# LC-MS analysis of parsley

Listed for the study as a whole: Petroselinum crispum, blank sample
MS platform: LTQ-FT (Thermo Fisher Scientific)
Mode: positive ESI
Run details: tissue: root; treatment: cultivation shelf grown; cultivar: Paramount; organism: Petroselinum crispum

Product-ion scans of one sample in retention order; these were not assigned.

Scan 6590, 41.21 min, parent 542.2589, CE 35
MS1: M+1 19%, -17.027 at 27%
179.173   8.6
234.874   9.0
295.229   14.0
308.276   15.7
327.179   58.4
345.164   100.0
348.995   8.1
362.162   52.1
362.927   55.2
365.689   19.6
366.380   15.0
379.131   21.2
380.272   39.8
386.287   8.1
395.243   10.1
411.293   9.7
413.280   28.1
425.077   9.3
456.169   9.1
461.293   8.4
476.862   9.9
478.423   9.0
496.435   23.0
506.479   29.3
514.509   12.6
523.477   15.3
524.385   91.5
525.337   16.6

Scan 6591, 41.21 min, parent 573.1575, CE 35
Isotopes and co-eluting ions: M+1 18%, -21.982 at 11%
265.205   5.6
297.126   21.0
298.171   4.7
411.193   13.0
443.199   100.0
444.317   24.2
497.260   10.9
554.274   4.7
555.375   4.9

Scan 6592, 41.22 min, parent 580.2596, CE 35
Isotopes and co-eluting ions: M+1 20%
170.065   12.2
179.039   10.5
211.018   100.0
417.136   4.2
418.219   10.4
562.371   8.4

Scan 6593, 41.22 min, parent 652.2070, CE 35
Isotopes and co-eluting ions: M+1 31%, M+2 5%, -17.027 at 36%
203.225   14.8
211.059   100.0
212.940   4.5
231.032   31.9
235.086   77.6
249.065   33.6
261.019   11.0
271.146   9.2
273.037   13.4
277.099   36.9
302.701   9.6
319.203   26.8
389.081   54.1
404.935   12.2
407.237   44.2
411.168   7.2
423.090   98.6
424.450   26.4
425.085   30.7
441.269   12.8
442.307   6.4
452.457   5.7
459.077   13.8
476.225   5.5
519.412   5.7
573.163   5.3
633.473   23.0
634.591   29.0

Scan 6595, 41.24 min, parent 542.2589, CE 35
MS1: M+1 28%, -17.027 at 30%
221.237   4.8
295.309   8.1
302.185   6.6
319.292   7.5
327.232   99.2
345.034   100.0
361.225   6.7
362.283   17.8
362.889   48.0
366.241   8.0
379.424   14.6
380.249   16.2
388.302   5.5
394.171   7.3
395.085   7.6
413.256   16.5
421.008   6.2
452.479   8.1
455.353   6.7
467.330   10.8
472.857   6.2
489.247   7.3
497.407   7.3
498.253   10.2
506.355   19.7
523.350   15.9
524.328   77.8
525.239   12.9

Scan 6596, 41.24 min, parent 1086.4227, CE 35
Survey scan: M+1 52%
529.232   19.7
893.368   100.0
925.858   27.3
967.163   49.9
1025.737   77.0

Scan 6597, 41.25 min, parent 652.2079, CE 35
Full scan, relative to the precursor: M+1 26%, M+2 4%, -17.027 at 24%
203.156   23.0
211.108   100.0
212.973   6.0
230.997   38.1
235.113   80.4
236.146   4.8
243.217   4.8
249.028   28.3
271.035   8.3
273.039   7.2
277.272   19.7
284.969   4.3
301.066   10.4
302.893   13.2
319.228   20.0
371.117   11.1
389.135   45.1
391.066   4.1
405.042   15.1
406.952   67.8
423.131   81.7
424.993   47.0
440.899   49.3
442.173   9.8
458.819   18.8
633.339   15.6
634.562   21.0

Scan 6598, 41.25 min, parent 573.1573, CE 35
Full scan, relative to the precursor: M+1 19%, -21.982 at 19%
265.210   6.3
297.127   22.5
298.108   4.7
411.268   8.8
443.245   100.0
444.193   19.3
497.292   11.9
554.278   5.1

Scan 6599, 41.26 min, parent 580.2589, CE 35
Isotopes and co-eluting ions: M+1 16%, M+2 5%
170.042   17.2
179.092   5.8
211.015   100.0
417.415   9.3
418.280   11.1
562.409   20.0

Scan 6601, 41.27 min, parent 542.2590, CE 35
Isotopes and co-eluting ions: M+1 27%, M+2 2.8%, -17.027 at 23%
295.178   18.7
308.134   4.6
327.278   72.7
344.937   100.0
361.176   6.3
362.171   27.6
362.988   55.8
379.184   7.6
380.312   7.9
411.241   9.2
413.269   5.3
454.796   4.4
461.001   14.6
482.015   7.3
506.276   5.5
523.500   12.4
524.442   44.7

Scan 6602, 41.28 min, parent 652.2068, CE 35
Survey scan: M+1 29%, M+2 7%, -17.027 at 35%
203.113   13.8
211.087   100.0
223.106   6.1
231.081   31.2
235.055   82.6
249.058   24.6
260.889   7.7
271.105   5.4
273.242   5.1
277.167   35.9
285.264   6.1
300.842   4.9
303.097   6.3
319.256   11.2
370.888   9.6
389.140   32.7
405.169   11.3
406.303   16.7
407.080   54.3
423.030   67.4
424.387   9.9
425.069   40.6
440.879   29.3
442.149   5.7
459.288   8.0
633.230   9.4
634.247   13.5
635.010   8.6

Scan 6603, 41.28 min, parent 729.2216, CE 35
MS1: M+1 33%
266.857   25.7
271.099   100.0
272.152   54.2
351.255   15.6
386.403   12.0
416.188   16.1
433.029   42.6
434.253   29.7
435.231   28.8
497.451   18.6
537.512   12.9
549.409   18.2
552.289   18.7
566.351   27.2
567.330   38.8
598.471   18.9
607.894   18.4
625.333   15.6
657.474   12.8
663.521   12.3
664.664   13.9
685.329   23.0
693.593   13.5
696.492   29.7
699.986   18.5
710.522   45.2
711.443   20.8
716.639   14.0
